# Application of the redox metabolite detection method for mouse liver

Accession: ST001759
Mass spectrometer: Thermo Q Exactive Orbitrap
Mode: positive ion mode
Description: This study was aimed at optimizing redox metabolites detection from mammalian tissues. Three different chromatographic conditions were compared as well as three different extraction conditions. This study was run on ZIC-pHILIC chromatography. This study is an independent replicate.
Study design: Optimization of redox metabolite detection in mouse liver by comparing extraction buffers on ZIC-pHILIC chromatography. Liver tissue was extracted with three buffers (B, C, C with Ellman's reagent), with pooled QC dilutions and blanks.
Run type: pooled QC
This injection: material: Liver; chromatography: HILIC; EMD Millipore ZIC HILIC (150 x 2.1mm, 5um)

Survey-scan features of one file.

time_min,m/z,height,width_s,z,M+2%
18.24,121.086,1.5e4,23,-,-
18.24,154.123,1.5e4,18,-,-
18.24,139.087,1.4e4,18,-,-
18.27,327.078,1.8e4,27,-,-
18.27,309.227,1.7e4,38,-,-
18.27,146.081,1.6e4,11,-,-
18.29,203.053,4.7e4,6,-,-
18.29,202.069,4.4e4,121,-,-
18.29,203.223,2.1e4,91,-,-
18.29,438.378,2.0e4,14,-,-
18.29,359.922,1.7e4,23,-,-
18.29,213.185,1.5e4,17,-,-
18.32,194.154,2.6e4,121,-,-
18.32,124.112,1.9e4,32,-,-
18.32,187.097,1.9e4,104,-,-
18.32,84.044,1.8e4,32,-,-
18.32,223.980,1.5e4,8,-,-
18.32,250.891,1.4e4,9,-,-
18.35,374.856,2.0e4,17,-,-
18.35,235.154,1.7e4,24,-,-
18.35,297.948,1.7e4,50,-,-
18.35,339.131,1.5e4,14,-,-
18.37,126.055,5.1e4,12,-,-
18.37,759.220,1.8e4,24,-,-
18.37,75.094,1.7e4,30,-,-
18.40,422.864,4.8e4,87,-,-
18.40,221.017,3.4e4,250,-,-
18.40,277.179,2.4e4,74,-,-
18.40,100.039,2.1e4,65,-,-
18.40,125.037,2.0e4,38,-,-
18.40,169.170,2.0e4,14,-,-
18.40,98.096,2.0e4,24,-,-
18.40,227.200,2.0e4,23,-,-
18.40,240.096,2.0e4,15,-,-
18.40,285.200,1.9e4,59,-,-
18.40,201.160,1.7e4,30,-,-
18.40,200.128,1.6e4,17,-,-
18.40,153.066,1.5e4,27,-,-
18.40,360.863,1.4e4,6,-,-
18.40,434.832,1.3e4,20,-,-
18.42,499.205,2.0e4,18,-,-
18.42,413.884,1.9e4,42,-,-
18.42,760.220,1.8e4,11,-,-
18.42,424.363,1.6e4,12,-,-
18.42,126.128,1.6e4,9,-,-
18.42,340.882,1.5e4,12,-,-
18.42,201.087,1.5e4,15,-,-
18.45,300.923,2.9e4,65,-,-
18.45,180.003,2.3e4,107,-,-
18.45,283.225,1.8e4,8,-,-
18.45,415.211,1.7e4,32,-,-
18.45,686.199,1.6e4,20,-,-
18.45,166.064,1.6e4,15,-,-
18.45,261.946,1.5e4,15,-,-
18.45,124.076,1.5e4,18,-,-
18.47,400.882,2.3e4,78,-,-
18.47,182.009,2.2e4,24,-,-
18.47,260.997,1.9e4,33,-,-
18.50,98.984,3.5e4,11,-,-
18.50,214.180,2.8e4,290,-,-
18.50,200.201,1.9e4,20,-,-
18.50,116.016,1.8e4,48,-,-
18.50,213.148,1.7e4,12,-,-
18.50,152.071,1.7e4,15,-,-
18.50,304.937,1.6e4,11,-,-
18.50,152.107,1.6e4,11,-,-
18.52,215.973,3.4e4,142,-,-
18.52,196.105,2.4e4,32,-,-
18.52,148.025,1.9e4,11,-,-
18.52,166.086,1.4e4,27,-,-
18.55,191.128,2.6e4,155,-,-
18.55,165.091,2.0e4,54,-,-
18.57,124.097,1.9e4,21,-,-
18.57,156.077,1.8e4,35,-,-
18.57,359.922,1.7e4,17,-,-
18.57,114.055,1.6e4,26,-,-
18.57,268.190,1.5e4,18,-,-
18.57,99.055,1.5e4,12,-,-
18.57,213.185,1.5e4,12,-,-
18.57,220.199,1.2e4,17,-,-
18.60,126.055,6.3e4,14,-,-
18.60,240.096,2.4e4,38,-,-
18.60,392.287,2.0e4,53,-,-
18.60,234.134,1.8e4,21,-,-
18.60,159.100,1.8e4,18,-,-
18.60,150.091,1.6e4,39,-,-
18.60,166.097,1.2e4,12,-,-
18.62,98.984,3.4e4,15,-,-
18.62,174.112,2.3e4,101,-,-
18.62,177.112,2.1e4,115,-,-
18.62,127.087,1.9e4,63,-,-
18.62,117.102,1.9e4,36,-,-
18.62,275.941,1.8e4,15,-,-
18.62,416.871,1.7e4,23,-,-
18.62,327.078,1.6e4,12,-,-
18.65,124.059,2.4e4,106,-,-
18.65,137.096,2.3e4,122,-,-
18.65,182.024,2.0e4,47,-,-
18.65,175.132,1.9e4,33,-,-
18.65,405.299,1.8e4,23,-,-
